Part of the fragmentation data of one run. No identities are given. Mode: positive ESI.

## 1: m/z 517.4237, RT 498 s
# mass/charge | abundance
233.116 | 1000
234.117 | 101
515.402 | 52
235.132 | 49

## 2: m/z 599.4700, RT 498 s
# mass/charge | abundance
317.173 | 1000
318.178 | 229
345.202 | 93
319.181 | 88
343.229 | 78
597.414 | 69
347.218 | 67
565.376 | 57
596.397 | 57
345.266 | 56
153.087 | 52
343.188 | 50
316.692 | 49
596.468 | 48

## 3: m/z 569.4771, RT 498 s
# mass/charge | abundance
317.173 | 1000
567.421 | 396
319.181 | 309
226.954 | 260
329.203 | 253
315.154 | 242
158.965 | 186
318.170 | 186
261.138 | 182
302.321 | 182
313.192 | 179
546.119 | 175
362.942 | 172
199.102 | 165

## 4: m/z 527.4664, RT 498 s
# mass/charge | abundance
525.408 | 1000
243.136 | 408
471.330 | 337
525.273 | 278
459.345 | 272
471.399 | 272
242.203 | 266
197.098 | 255
167.006 | 249
458.336 | 249
496.436 | 243
498.423 | 243
174.121 | 237
305.733 | 231

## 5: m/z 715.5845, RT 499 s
# mass/charge | abundance
713.516 | 1000
433.221 | 699
347.188 | 603
391.230 | 603
712.530 | 587
649.495 | 579
209.130 | 516
603.430 | 508
659.454 | 508
461.279 | 500
711.587 | 468
112.082 | 452
117.078 | 452
196.958 | 452

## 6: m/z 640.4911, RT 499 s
# mass/charge | abundance
637.473 | 1000
637.538 | 915
638.459 | 777
385.234 | 681
638.934 | 610
401.225 | 567
537.393 | 519
638.530 | 400
357.163 | 391
573.407 | 343
575.427 | 343
209.075 | 333
631.776 | 329
333.170 | 319

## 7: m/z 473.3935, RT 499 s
# mass/charge | abundance
471.337 | 1000
165.127 | 551
471.404 | 480
221.155 | 459
184.895 | 449
358.221 | 449
135.079 | 398
276.178 | 398
270.952 | 388
429.291 | 367
362.234 | 357
469.937 | 357
241.795 | 347
410.217 | 347

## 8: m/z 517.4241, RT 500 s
# mass/charge | abundance
233.115 | 1000
235.132 | 627
234.115 | 507
236.137 | 352
515.379 | 263
261.145 | 261
515.412 | 132
226.959 | 122
515.477 | 118
107.093 | 116
48.899 | 106
235.730 | 104
105.000 | 101
262.135 | 101

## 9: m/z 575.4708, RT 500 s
# mass/charge | abundance
319.188 | 1000
573.411 | 343
320.191 | 308
317.175 | 294
318.173 | 110
321.196 | 101
505.405 | 99
259.170 | 86
320.238 | 78
302.187 | 66
86.069 | 65
303.187 | 65
326.222 | 65
115.079 | 64

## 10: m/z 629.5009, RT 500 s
# mass/charge | abundance
627.461 | 1000
345.203 | 716
185.133 | 521
346.214 | 521
214.156 | 365
347.221 | 348
173.156 | 333
626.493 | 330
561.414 | 319
369.259 | 309
626.941 | 301
457.328 | 280
626.437 | 277
601.425 | 270

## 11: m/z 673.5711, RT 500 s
# mass/charge | abundance
640.445 | 1000
417.226 | 776
640.946 | 632
671.501 | 625
418.230 | 330
641.443 | 327
639.938 | 275
419.241 | 215
347.224 | 194
303.162 | 156
415.206 | 145
389.226 | 142
420.244 | 138
639.338 | 136

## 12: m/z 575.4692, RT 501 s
# mass/charge | abundance
319.188 | 1000
317.174 | 175
320.193 | 170
321.194 | 123
573.419 | 122
298.278 | 101
293.187 | 90
301.180 | 72
383.333 | 56
319.092 | 52
422.335 | 50
506.396 | 50
213.140 | 49
474.379 | 49

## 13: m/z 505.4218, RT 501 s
# mass/charge | abundance
503.409 | 1000
502.797 | 802
163.176 | 547
199.922 | 535
218.125 | 523
382.321 | 488
270.251 | 477
299.194 | 477
180.105 | 465
367.277 | 465
295.860 | 442
502.400 | 442
345.181 | 430
475.336 | 430

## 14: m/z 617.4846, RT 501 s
# mass/charge | abundance
333.166 | 1000
361.197 | 337
331.151 | 276
240.958 | 261
615.434 | 215
315.156 | 181
335.181 | 179
157.096 | 162
301.182 | 131
331.185 | 131
345.207 | 131
222.146 | 124
362.208 | 122
159.006 | 118

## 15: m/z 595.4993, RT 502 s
# mass/charge | abundance
593.420 | 1000
313.194 | 240
255.159 | 194
153.092 | 171
325.178 | 162
309.112 | 154
320.145 | 154
437.388 | 154
592.472 | 154
147.111 | 151
217.192 | 151
458.358 | 151
421.331 | 145
592.424 | 145

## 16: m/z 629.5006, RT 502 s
# mass/charge | abundance
627.475 | 1000
345.205 | 800
375.216 | 556
115.113 | 502
173.152 | 474
626.433 | 426
231.198 | 417
261.140 | 414
543.385 | 366
272.194 | 350
174.157 | 323
429.277 | 308
348.224 | 302
214.162 | 287

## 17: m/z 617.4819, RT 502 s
# mass/charge | abundance
333.169 | 1000
361.196 | 320
615.425 | 304
243.134 | 287
211.090 | 267
334.175 | 267
614.452 | 222
332.151 | 217
335.183 | 207
527.386 | 176
315.164 | 163
240.951 | 154
331.150 | 154
219.115 | 137

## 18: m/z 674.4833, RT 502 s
# mass/charge | abundance
640.444 | 1000
640.944 | 742
641.446 | 293
674.474 | 256
671.495 | 234
672.498 | 180
417.222 | 148
641.947 | 146
389.226 | 51
393.248 | 49
265.964 | 48
431.345 | 48
391.249 | 47
319.192 | 43

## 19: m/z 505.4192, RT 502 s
# mass/charge | abundance
503.376 | 1000
475.444 | 681
471.657 | 582
129.990 | 527
464.344 | 506
87.912 | 495
502.451 | 495
463.415 | 484
191.058 | 462
233.075 | 440
382.243 | 440
365.320 | 429
371.155 | 429
239.167 | 407

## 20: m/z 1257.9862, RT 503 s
# mass/charge | abundance
1255.820 | 1000
549.386 | 786
638.229 | 786
1241.064 | 771
668.475 | 714
702.892 | 714
442.919 | 686
617.422 | 686
158.966 | 671
602.360 | 671
226.952 | 657
575.373 | 657
560.323 | 643
385.899 | 629

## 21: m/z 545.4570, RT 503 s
# mass/charge | abundance
261.147 | 1000
543.398 | 167
262.152 | 151
471.341 | 109
237.289 | 82
391.320 | 77
140.145 | 75
543.452 | 75
105.069 | 71
151.108 | 69
209.081 | 69
543.899 | 69
109.065 | 67
174.131 | 66

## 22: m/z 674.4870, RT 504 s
# mass/charge | abundance
640.444 | 1000
640.944 | 915
641.446 | 440
671.502 | 377
641.951 | 252
672.501 | 160
417.222 | 129
419.236 | 72
391.246 | 69
642.464 | 62
361.231 | 51
393.251 | 45
415.204 | 42
639.973 | 42

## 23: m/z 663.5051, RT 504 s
# mass/charge | abundance
233.076 | 1000
661.469 | 670
226.952 | 260
505.393 | 209
379.238 | 204
599.434 | 204
405.227 | 199
659.498 | 197
234.083 | 170
365.130 | 170
575.366 | 170
660.480 | 165
291.190 | 163
506.370 | 160

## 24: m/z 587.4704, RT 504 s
# mass/charge | abundance
317.169 | 1000
305.175 | 761
318.177 | 392
333.207 | 352
307.184 | 213
331.191 | 205
584.447 | 199
241.041 | 156
177.019 | 151
585.377 | 151
359.219 | 145
521.476 | 145
111.095 | 142
242.123 | 142

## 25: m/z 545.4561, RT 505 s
# mass/charge | abundance
261.146 | 1000
262.150 | 179
543.394 | 45

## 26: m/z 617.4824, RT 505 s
# mass/charge | abundance
615.434 | 1000
261.145 | 849
331.180 | 796
333.165 | 770
307.186 | 619
363.216 | 540
614.460 | 520
361.233 | 467
335.179 | 454
359.188 | 421
334.173 | 402
505.350 | 402
345.193 | 388
549.433 | 382

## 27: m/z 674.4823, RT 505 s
# mass/charge | abundance
640.443 | 1000
640.949 | 637
641.452 | 282
417.225 | 281
671.498 | 221
672.505 | 202
265.961 | 128
418.227 | 126
379.255 | 120
226.951 | 104
475.357 | 96
318.173 | 89
601.385 | 85
419.241 | 84

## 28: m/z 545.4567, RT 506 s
# mass/charge | abundance
261.146 | 1000
262.148 | 255
145.104 | 73
109.062 | 70
289.177 | 70
119.083 | 70
291.193 | 58
543.403 | 54
290.186 | 52
216.948 | 49
130.078 | 46
142.077 | 43
267.168 | 43
150.907 | 42

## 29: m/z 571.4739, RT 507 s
# mass/charge | abundance
261.146 | 1000
319.184 | 375
317.170 | 302
569.388 | 298
568.467 | 248
569.428 | 222
299.159 | 194
302.179 | 178
568.866 | 175
262.144 | 159
268.734 | 156
275.158 | 156
369.123 | 152
263.159 | 149

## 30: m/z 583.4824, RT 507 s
# mass/charge | abundance
301.173 | 1000
317.182 | 757
581.446 | 687
212.070 | 566
560.695 | 545
201.163 | 535
203.960 | 515
179.137 | 505
158.963 | 495
209.959 | 485
293.844 | 475
233.114 | 465
567.482 | 465
580.881 | 465

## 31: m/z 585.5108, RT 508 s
# mass/charge | abundance
583.454 | 1000
301.175 | 508
317.173 | 402
582.461 | 347
305.169 | 289
582.428 | 251
301.144 | 212
582.445 | 206
318.181 | 199
226.955 | 187
365.138 | 183
327.188 | 170
447.317 | 167
160.104 | 161

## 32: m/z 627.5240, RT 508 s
# mass/charge | abundance
625.458 | 1000
345.204 | 658
371.244 | 453
344.183 | 314
561.400 | 286
625.920 | 265
317.172 | 261
331.179 | 240
185.138 | 230
375.219 | 216
624.568 | 216
625.531 | 216
624.414 | 213
570.518 | 206

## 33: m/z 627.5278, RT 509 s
# mass/charge | abundance
345.208 | 1000
625.455 | 700
371.239 | 688
346.205 | 549
624.457 | 380
173.156 | 327
372.245 | 286
625.928 | 282
277.141 | 256
313.198 | 241
321.141 | 233
373.195 | 233
502.699 | 222
471.367 | 207

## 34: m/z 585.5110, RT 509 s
# mass/charge | abundance
317.172 | 1000
583.450 | 534
318.178 | 397
582.901 | 191
582.412 | 166
301.171 | 159
582.464 | 141
131.984 | 137
301.142 | 137
575.393 | 130
213.079 | 128
541.422 | 121
111.041 | 119
226.956 | 117

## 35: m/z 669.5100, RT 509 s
# mass/charge | abundance
667.484 | 1000
226.953 | 387
417.225 | 370
265.969 | 357
666.492 | 357
415.334 | 338
311.297 | 305
317.172 | 285
129.988 | 236
418.226 | 233
667.966 | 233
604.506 | 230
303.238 | 220
391.248 | 220

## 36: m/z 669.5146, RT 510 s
# mass/charge | abundance
417.223 | 1000
667.456 | 880
667.957 | 733
667.495 | 697
667.567 | 545
315.152 | 447
345.252 | 416
457.324 | 402
401.231 | 380
630.422 | 366
311.325 | 357
445.283 | 344
226.953 | 313
418.224 | 308

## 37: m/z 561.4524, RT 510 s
# mass/charge | abundance
559.515 | 1000
559.422 | 897
129.936 | 523
184.921 | 458
279.159 | 458
89.100 | 449
226.962 | 449
497.398 | 449
221.030 | 430
303.207 | 430
559.881 | 430
430.305 | 421
507.727 | 421
275.133 | 411

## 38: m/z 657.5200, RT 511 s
# mass/charge | abundance
401.230 | 1000
402.237 | 225
655.490 | 196
317.165 | 167
654.493 | 163
347.226 | 135
375.203 | 135
371.236 | 113
655.453 | 100
129.987 | 99
377.227 | 95
249.167 | 94
429.052 | 91
367.231 | 89

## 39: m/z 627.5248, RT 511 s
# mass/charge | abundance
345.200 | 1000
371.237 | 361
346.207 | 301
329.193 | 276
181.093 | 273
625.488 | 273
561.409 | 262
375.258 | 253
625.445 | 253
623.466 | 234
373.196 | 214
343.188 | 206
359.210 | 158
385.237 | 158

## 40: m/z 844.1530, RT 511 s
# mass/charge | abundance
841.589 | 1000
842.593 | 478
841.647 | 286
226.954 | 281
840.592 | 167
840.612 | 158
323.187 | 153
255.074 | 141
307.154 | 134
743.456 | 129
209.075 | 126
397.253 | 126
563.331 | 126
827.550 | 126

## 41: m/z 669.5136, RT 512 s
# mass/charge | abundance
666.488 | 1000
667.486 | 781
226.954 | 583
667.953 | 551
667.454 | 463
391.245 | 410
667.777 | 357
599.444 | 350
158.963 | 304
317.175 | 293
221.977 | 283
362.918 | 279
385.208 | 254
647.454 | 254

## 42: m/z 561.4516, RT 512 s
# mass/charge | abundance
249.125 | 1000
559.436 | 884
275.129 | 705
559.394 | 696
305.162 | 678
431.262 | 616
559.503 | 589
235.931 | 554
165.124 | 536
173.157 | 527
375.828 | 518
559.520 | 518
247.293 | 491
303.193 | 473

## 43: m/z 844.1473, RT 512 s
# mass/charge | abundance
842.580 | 1000
841.601 | 736
365.138 | 236
561.428 | 230
205.082 | 228
362.918 | 225
839.608 | 213
840.555 | 207
842.096 | 198
587.363 | 195
266.980 | 189
433.263 | 183
739.432 | 180
440.069 | 177

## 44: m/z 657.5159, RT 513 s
# mass/charge | abundance
401.229 | 1000
402.233 | 266
655.457 | 58
399.209 | 48
403.242 | 46

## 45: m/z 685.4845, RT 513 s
# mass/charge | abundance
401.227 | 1000
403.240 | 905
683.540 | 738
429.262 | 732
683.487 | 684
361.238 | 595
402.238 | 589
682.531 | 470
615.467 | 447
631.433 | 423
375.206 | 417
681.544 | 399
197.139 | 393
238.000 | 369

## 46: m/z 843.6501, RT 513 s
# mass/charge | abundance
841.572 | 1000
841.629 | 427
840.561 | 354
226.954 | 237
840.604 | 216
362.928 | 185
391.202 | 174
319.199 | 167
430.915 | 164
616.469 | 156
841.110 | 154
340.167 | 148
404.181 | 143
716.315 | 138

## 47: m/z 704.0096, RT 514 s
# mass/charge | abundance
669.467 | 1000
669.968 | 785
701.503 | 579
670.470 | 370
702.504 | 197
670.967 | 164
430.910 | 160
365.138 | 137
417.228 | 105
261.142 | 85
362.920 | 79
226.952 | 78
419.238 | 71
700.491 | 71

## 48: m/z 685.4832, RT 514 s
# mass/charge | abundance
401.233 | 1000
403.246 | 439
402.237 | 274
429.262 | 254
683.483 | 220
427.237 | 147
301.158 | 142
345.216 | 142
160.119 | 134
682.565 | 134
402.287 | 125
511.380 | 117
404.256 | 111
431.266 | 102

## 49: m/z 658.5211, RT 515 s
# mass/charge | abundance
401.231 | 1000
655.465 | 421
402.235 | 300
173.155 | 275
495.270 | 184
654.447 | 179
656.482 | 150
231.197 | 126
607.398 | 120
115.112 | 114
317.178 | 112
545.363 | 102
427.303 | 86
654.950 | 85

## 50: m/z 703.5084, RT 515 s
# mass/charge | abundance
669.467 | 1000
669.969 | 649
670.470 | 325
701.494 | 235
226.954 | 175
703.508 | 159
670.974 | 90
158.962 | 77
417.228 | 77
699.531 | 59
261.150 | 57
700.550 | 49
362.928 | 47
430.914 | 46

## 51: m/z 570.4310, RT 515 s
# mass/charge | abundance
226.952 | 1000
417.336 | 853
567.435 | 833
275.169 | 804
568.409 | 726
315.159 | 716
158.966 | 706
505.378 | 618
261.140 | 549
499.361 | 549
315.201 | 520
497.355 | 490
160.966 | 481
229.103 | 481

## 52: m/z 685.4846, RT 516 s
# mass/charge | abundance
401.229 | 1000
403.244 | 682
429.261 | 607
683.496 | 404
402.233 | 287
249.109 | 255
682.556 | 249
682.491 | 211
427.251 | 184
226.950 | 182
383.212 | 159
683.163 | 134
669.692 | 132
681.555 | 130

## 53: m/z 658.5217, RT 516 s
# mass/charge | abundance
401.229 | 1000
654.949 | 204
402.234 | 135
655.447 | 114
115.112 | 111
173.154 | 106
399.215 | 103
654.450 | 102
656.479 | 86
655.502 | 70
403.237 | 69
243.175 | 68
429.289 | 64
485.333 | 59

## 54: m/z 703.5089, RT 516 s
# mass/charge | abundance
669.467 | 1000
669.968 | 771
670.470 | 358
701.492 | 252
670.968 | 156
226.951 | 136
703.506 | 127
700.485 | 102
417.227 | 57
663.456 | 45
669.630 | 45

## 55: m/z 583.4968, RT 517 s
# mass/charge | abundance
581.426 | 1000
329.212 | 623
302.142 | 596
226.951 | 486
301.145 | 438
327.207 | 404
96.069 | 383
579.895 | 383
197.081 | 363
262.112 | 349
267.871 | 336
412.306 | 336
329.170 | 322
417.291 | 322

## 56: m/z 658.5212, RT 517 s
# mass/charge | abundance
401.230 | 1000
402.235 | 365
173.152 | 248
655.451 | 190
403.241 | 118
654.943 | 109
214.155 | 94
371.238 | 86
495.253 | 82
544.382 | 75
487.320 | 71
375.212 | 61
347.279 | 61
327.217 | 59

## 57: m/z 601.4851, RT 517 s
# mass/charge | abundance
317.172 | 1000
318.174 | 223
599.438 | 144
315.157 | 138
319.184 | 124
347.220 | 120
129.990 | 103
259.161 | 99
345.203 | 72
219.059 | 70
226.943 | 70
599.489 | 63
123.021 | 59
219.095 | 58

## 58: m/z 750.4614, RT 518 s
# mass/charge | abundance
709.378 | 1000
711.379 | 711
710.380 | 532
693.354 | 346
712.386 | 173
685.432 | 172
487.178 | 156
747.532 | 140
670.464 | 127
695.352 | 125
331.143 | 123
653.312 | 120
694.357 | 117
686.439 | 106

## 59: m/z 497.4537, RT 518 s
# mass/charge | abundance
215.102 | 1000
495.405 | 643
298.313 | 632
271.251 | 609
158.962 | 586
229.144 | 529
119.089 | 494
226.954 | 494
186.955 | 483
227.954 | 483
477.814 | 483
203.173 | 471
207.095 | 471
297.060 | 460

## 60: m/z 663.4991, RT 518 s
# mass/charge | abundance
495.265 | 1000
551.327 | 562
439.205 | 556
383.140 | 515
661.463 | 456
607.391 | 243
440.202 | 223
552.323 | 192
632.428 | 182
496.269 | 172
226.950 | 168
384.139 | 145
660.462 | 137
328.084 | 131

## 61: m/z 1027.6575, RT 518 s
# mass/charge | abundance
365.135 | 1000
366.139 | 274
685.434 | 142
158.965 | 87
686.429 | 80
469.931 | 64
226.954 | 63
367.160 | 53
435.274 | 53
687.528 | 51
1025.715 | 51
235.134 | 47
341.208 | 41
579.390 | 41

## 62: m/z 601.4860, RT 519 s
# mass/charge | abundance
317.171 | 1000
318.177 | 337
599.474 | 136
599.424 | 106
319.179 | 82
226.947 | 67
315.153 | 66
346.205 | 59
501.744 | 53
320.203 | 51
167.118 | 50
598.477 | 48
295.145 | 45
209.124 | 44

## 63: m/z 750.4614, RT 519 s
# mass/charge | abundance
709.379 | 1000
711.376 | 501
710.383 | 445
712.386 | 218
693.347 | 171
694.358 | 135
713.382 | 113
387.204 | 101
669.470 | 101
653.318 | 90
696.354 | 87
695.353 | 79
637.283 | 66
747.535 | 61

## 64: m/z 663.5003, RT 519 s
# mass/charge | abundance
495.265 | 1000
661.487 | 568
383.143 | 561
327.075 | 548
439.204 | 541
158.961 | 406
551.324 | 406
496.266 | 389
660.484 | 360
552.328 | 307
497.266 | 248
404.241 | 234
251.047 | 228
384.142 | 224

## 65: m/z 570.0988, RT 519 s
# mass/charge | abundance
226.950 | 1000
158.964 | 985
568.413 | 737
499.372 | 698
301.168 | 690
567.433 | 636
505.375 | 605
567.401 | 519
505.406 | 496
317.187 | 450
568.444 | 434
343.231 | 411
291.181 | 403
129.988 | 396

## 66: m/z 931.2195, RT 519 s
# mass/charge | abundance
929.660 | 1000
928.655 | 717
267.157 | 710
927.655 | 467
129.990 | 342
265.139 | 316
265.960 | 316
268.156 | 309
926.629 | 290
647.450 | 261
661.445 | 239
791.588 | 232
927.131 | 232
519.266 | 228

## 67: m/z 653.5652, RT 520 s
# mass/charge | abundance
401.230 | 1000
651.485 | 381
651.953 | 221
241.107 | 192
402.238 | 161
337.101 | 159
628.769 | 157
650.461 | 155
628.099 | 130
387.228 | 124
399.204 | 122
629.078 | 122
323.315 | 118
429.284 | 118

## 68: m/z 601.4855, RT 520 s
# mass/charge | abundance
317.171 | 1000
318.176 | 217
319.188 | 110
345.202 | 97
599.425 | 75

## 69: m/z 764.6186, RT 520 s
# mass/charge | abundance
762.507 | 1000
482.310 | 993
763.002 | 856
762.039 | 828
629.436 | 711
485.282 | 648
631.405 | 579
427.233 | 497
487.374 | 483
483.316 | 476
760.564 | 428
762.560 | 428
359.272 | 414
450.269 | 414

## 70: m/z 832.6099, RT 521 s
# mass/charge | abundance
764.563 | 1000
832.612 | 652
829.587 | 406
765.565 | 388
830.589 | 366
104.995 | 208
766.575 | 204
226.951 | 188
629.415 | 175
785.542 | 162
734.666 | 142
309.384 | 135
349.223 | 129
631.443 | 129

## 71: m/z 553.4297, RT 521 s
# mass/charge | abundance
313.181 | 1000
314.186 | 249
315.177 | 86
263.196 | 74
312.171 | 64
142.946 | 53
264.201 | 53
551.466 | 52
550.626 | 47
229.895 | 41
54.966 | 40

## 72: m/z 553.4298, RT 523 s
# mass/charge | abundance
313.181 | 1000
314.185 | 152
263.196 | 136
142.937 | 127
550.621 | 123
315.178 | 89
298.344 | 73
312.167 | 51
425.417 | 50
238.931 | 48
108.062 | 47
163.120 | 47
316.188 | 47
293.054 | 46

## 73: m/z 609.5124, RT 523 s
# mass/charge | abundance
607.486 | 1000
543.373 | 956
606.434 | 941
200.960 | 809
265.980 | 794
479.350 | 794
255.233 | 779
265.166 | 779
166.135 | 721
268.173 | 721
459.775 | 721
296.263 | 677
421.310 | 677
481.337 | 677

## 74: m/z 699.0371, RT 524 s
# mass/charge | abundance
697.476 | 1000
226.953 | 443
696.469 | 285
362.928 | 283
696.509 | 279
312.293 | 243
158.966 | 235
415.216 | 192
441.253 | 170
287.087 | 164
543.390 | 162
696.556 | 162
669.958 | 155
430.916 | 148

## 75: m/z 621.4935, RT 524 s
# mass/charge | abundance
619.460 | 1000
211.096 | 322
363.214 | 212
341.184 | 202
433.360 | 154
434.343 | 131
618.445 | 127
618.480 | 127
95.084 | 123
433.335 | 123
215.101 | 116
619.930 | 116
549.484 | 112
235.135 | 110

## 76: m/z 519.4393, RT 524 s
# mass/charge | abundance
263.163 | 1000
264.161 | 101
517.394 | 83
146.969 | 80
480.448 | 73
246.084 | 71
261.157 | 71
159.807 | 70
177.125 | 70
287.195 | 70
217.114 | 68
133.098 | 67
151.113 | 67
110.127 | 65

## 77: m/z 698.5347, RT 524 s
# mass/charge | abundance
696.534 | 1000
696.474 | 976
226.950 | 959
695.489 | 919
696.975 | 910
695.503 | 886
695.983 | 756
362.928 | 740
445.262 | 732
694.524 | 634
191.097 | 512
677.421 | 496
304.112 | 472
142.937 | 447

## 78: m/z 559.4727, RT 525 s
# mass/charge | abundance
275.163 | 1000
276.166 | 313
301.192 | 119
261.148 | 117
212.763 | 95
287.286 | 94
318.191 | 94
129.988 | 90
219.030 | 90
107.097 | 89
437.296 | 89
131.087 | 85
557.318 | 85
303.192 | 84

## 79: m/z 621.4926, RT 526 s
# mass/charge | abundance
619.452 | 1000
211.094 | 535
209.080 | 372
433.343 | 323
164.921 | 283
361.238 | 260
265.954 | 249
434.344 | 242
458.812 | 219
619.823 | 204
204.110 | 197
147.113 | 193
183.106 | 193
211.119 | 193

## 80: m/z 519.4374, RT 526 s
# mass/charge | abundance
263.163 | 1000
264.164 | 216
107.099 | 146
261.964 | 141
262.144 | 129
145.101 | 121
517.491 | 116
472.708 | 111
473.283 | 111
217.128 | 108
151.113 | 105
385.313 | 103
106.076 | 98
517.446 | 98

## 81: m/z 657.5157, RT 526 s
# mass/charge | abundance
401.230 | 1000
402.232 | 285
655.501 | 162
654.426 | 88
654.526 | 79
403.239 | 67
399.211 | 50
567.482 | 47
532.303 | 41
654.485 | 41

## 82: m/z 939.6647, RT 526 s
# mass/charge | abundance
683.362 | 1000
937.639 | 772
685.470 | 676
659.352 | 617
936.713 | 595
381.217 | 566
643.555 | 566
266.012 | 522
684.360 | 522
937.696 | 522
627.384 | 507
601.446 | 500
655.417 | 493
935.716 | 470

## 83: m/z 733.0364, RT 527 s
# mass/charge | abundance
698.486 | 1000
698.985 | 965
699.487 | 451
729.529 | 339
730.531 | 303
731.522 | 291
226.953 | 137
731.027 | 120
699.989 | 118
574.471 | 101
731.377 | 100
697.487 | 91
419.236 | 85
430.908 | 85

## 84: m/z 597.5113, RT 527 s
# mass/charge | abundance
317.171 | 1000
411.361 | 331
595.448 | 254
158.963 | 177
595.483 | 140
302.262 | 135
475.838 | 127
355.246 | 123
123.081 | 117
594.408 | 117
143.935 | 115
594.363 | 115
461.353 | 110
432.691 | 108

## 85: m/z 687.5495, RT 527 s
# mass/charge | abundance
685.436 | 1000
684.480 | 673
685.496 | 516
401.228 | 418
271.917 | 325
684.977 | 259
686.004 | 253
683.967 | 229
429.269 | 211
164.917 | 190
683.454 | 170
231.197 | 161
405.213 | 161
214.155 | 133

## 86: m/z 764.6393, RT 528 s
# mass/charge | abundance
761.514 | 1000
698.488 | 833
760.549 | 483
761.569 | 414
761.450 | 408
745.500 | 396
762.531 | 385
421.325 | 356
186.126 | 339
762.432 | 328
337.114 | 322
607.431 | 316
733.711 | 316
729.349 | 305

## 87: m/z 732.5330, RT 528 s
# mass/charge | abundance
698.486 | 1000
698.990 | 795
699.487 | 364
729.528 | 151
732.534 | 136
699.992 | 127
730.528 | 126
729.434 | 80
417.218 | 63
697.475 | 63
700.499 | 61
731.029 | 58
475.297 | 57
226.952 | 55

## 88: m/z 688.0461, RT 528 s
# mass/charge | abundance
685.502 | 1000
686.476 | 909
401.231 | 572
686.490 | 549
685.443 | 531
173.155 | 421
402.237 | 334
684.480 | 316
403.243 | 279
271.922 | 270
686.142 | 263
404.250 | 249
255.156 | 247
226.953 | 222

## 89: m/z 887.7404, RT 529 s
# mass/charge | abundance
629.400 | 1000
885.648 | 949
884.720 | 932
407.889 | 924
226.949 | 907
631.413 | 839
884.602 | 822
164.917 | 796
630.427 | 796
445.258 | 720
632.418 | 661
633.437 | 652
129.985 | 636
461.281 | 618

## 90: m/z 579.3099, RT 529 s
# mass/charge | abundance
164.921 | 1000
577.440 | 319
577.399 | 236
166.914 | 202
142.937 | 187
544.387 | 165
249.113 | 134
142.870 | 129
327.200 | 126
337.235 | 124
165.155 | 119
147.133 | 117
149.132 | 117
546.356 | 117

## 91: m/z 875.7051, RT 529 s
# mass/charge | abundance
265.962 | 1000
874.101 | 799
843.593 | 785
873.605 | 636
844.596 | 560
226.950 | 495
844.083 | 420
872.638 | 406
533.409 | 378
547.365 | 364
469.924 | 355
129.988 | 332
872.598 | 332
158.968 | 322

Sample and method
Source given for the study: LapTop
MS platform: maXis
Study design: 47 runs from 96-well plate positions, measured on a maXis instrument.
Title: LapTop v2
